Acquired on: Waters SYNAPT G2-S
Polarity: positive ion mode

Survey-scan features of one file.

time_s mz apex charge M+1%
843 720.544 9.4e2 - -
843 768.597 9.2e2 - -
843 673.470 8.7e2 - -
845 801.581 4.1e3 1 47
845 845.601 1.7e3 - -
845 857.553 1.4e3 - -
845 713.498 1.3e3 - -
845 995.648 1.3e3 - -
845 729.472 1.3e3 - -
845 632.627 1.2e3 - -
845 761.556 1.1e3 - -
845 883.626 1.1e3 - -
845 419.242 1.1e3 - -
845 761.528 1.0e3 - -
845 964.708 8.1e2 - -
848 619.527 2.2e3 - -
848 853.557 1.6e3 - -
848 787.513 1.5e3 - -
848 829.618 1.4e3 - -
848 734.517 1.3e3 - -
848 735.528 1.3e3 - -
848 708.562 1.2e3 - -
848 951.729 1.1e3 - -
848 981.672 9.4e2 - -
848 820.577 8.8e2 - -
848 662.445 8.6e2 - -
850 827.543 4.7e3 1 47
850 822.644 4.2e3 - -
850 803.541 2.8e3 - -
850 283.049 2.5e3 - -
850 855.570 2.4e3 - -
850 338.341 2.4e3 - -
850 834.644 1.9e3 - -
850 813.526 1.5e3 - -
850 749.515 1.5e3 - -
850 799.608 1.5e3 - -
850 635.499 1.4e3 - -
850 753.532 1.4e3 - -
850 693.539 1.4e3 - -
850 747.573 1.3e3 - -
